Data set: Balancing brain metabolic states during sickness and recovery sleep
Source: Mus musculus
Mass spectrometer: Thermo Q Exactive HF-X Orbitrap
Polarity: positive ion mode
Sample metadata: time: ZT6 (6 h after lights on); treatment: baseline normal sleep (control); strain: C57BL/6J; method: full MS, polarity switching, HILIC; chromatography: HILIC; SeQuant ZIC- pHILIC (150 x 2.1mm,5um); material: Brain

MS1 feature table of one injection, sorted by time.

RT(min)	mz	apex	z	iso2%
9.39	136.022	1.4e6	-	-
9.39	112.061	1.5e5	-	-
9.39	183.019	1.4e5	-	-
9.43	131.118	3.5e5	-	-
9.43	454.121	1.3e5	-	-
9.45	152.128	1.8e6	-	-
9.45	88.112	1.0e6	-	-
9.45	156.077	2.5e5	-	-
9.45	212.085	1.7e5	-	-
9.45	364.899	1.3e5	-	-
9.47	76.039	2.2e5	-	-
9.47	165.094	1.5e5	-	-
9.47	213.185	1.3e5	-	-
9.49	165.084	2.2e5	-	-
9.49	165.072	1.8e5	-	-
9.51	165.105	2.3e5	-	-
9.53	448.134	2.1e5	-	-
9.53	165.092	2.0e5	-	-
9.54	367.053	2.4e5	-	-
9.54	363.985	1.5e5	-	-
9.54	178.986	1.2e5	-	-
9.56	106.086	5.7e5	-	-
9.56	212.119	3.6e5	-	-
9.56	176.103	2.7e5	-	-
9.56	159.076	2.0e5	-	-
9.56	362.098	1.8e5	-	-
9.58	135.102	3.0e6	-	-
9.58	86.060	1.2e6	-	-
9.58	212.089	4.7e5	-	-
9.58	391.960	4.4e5	-	-
9.58	106.050	4.3e5	-	-
9.58	235.080	1.3e5	-	-
9.58	314.915	1.2e5	-	-
9.60	313.983	4.4e5	1	-
9.62	396.916	1.9e5	-	-
9.62	312.986	1.2e5	-	-
9.64	104.069	2.5e5	-	-
9.64	203.052	2.5e5	-	-
9.64	318.938	2.1e5	-	-
9.66	156.077	2.2e5	-	-
9.66	354.907	1.7e5	-	-
9.66	469.937	1.4e5	-	-
9.68	212.120	4.1e5	-	-
9.68	165.105	1.6e5	-	-
9.70	125.071	1.8e6	-	-
9.70	212.090	4.8e5	-	-
9.70	158.986	1.7e5	-	-
9.72	126.034	1.7e5	-	-
9.72	270.023	1.4e5	-	-
9.73	271.027	3.4e6	-	-
9.73	251.041	3.1e6	-	-
9.73	217.107	2.4e6	-	-
9.73	248.042	2.1e6	-	-
9.73	248.048	7.4e5	-	-
9.73	250.044	5.8e5	-	-
9.73	212.069	4.3e5	-	-
9.73	287.001	4.3e5	-	-
9.73	273.023	2.5e5	-	-
9.73	293.009	2.2e5	-	-
9.73	250.038	1.6e5	-	-
9.75	124.087	3.1e6	-	-
9.75	132.102	1.9e6	-	-
9.75	165.090	4.2e5	-	-
9.75	265.177	3.6e5	-	-
9.75	155.990	1.8e5	-	-
9.75	206.140	1.5e5	-	-
9.75	104.062	1.3e5	-	-
9.77	249.015	1.8e5	-	-
9.77	251.000	1.2e5	-	-
9.79	410.040	1.3e5	-	-
9.81	212.104	1.4e5	-	-
9.83	198.953	1.7e6	-	-
9.83	250.051	3.1e5	-	-
9.83	115.964	1.2e5	-	-
9.87	234.077	1.6e6	-	-
9.87	156.991	4.3e5	-	-
9.87	253.964	2.7e5	-	-
9.87	271.975	2.7e5	-	-
9.89	125.071	1.7e6	-	-
9.89	88.112	9.1e5	-	-
9.89	254.948	5.8e5	-	-
9.89	276.930	5.0e5	-	-
9.89	236.938	3.9e5	-	-
9.89	258.920	1.7e5	-	-
9.89	219.994	1.7e5	-	-
9.92	125.036	1.4e5	-	-
9.94	239.139	3.1e6	-	-
9.94	132.102	2.1e6	-	-
9.94	136.022	1.2e6	-	-
9.94	174.992	1.7e5	-	-
9.94	358.912	1.2e5	-	-
9.94	179.107	1.2e5	-	-
9.96	125.071	1.6e6	-	-
9.96	102.128	1.2e6	-	-
9.96	254.939	3.1e5	-	-
9.96	276.920	1.5e5	-	-
9.96	280.935	1.4e5	-	-
9.98	474.847	1.3e5	-	-
10.00	520.834	1.5e5	-	-
10.02	498.808	1.6e5	-	-
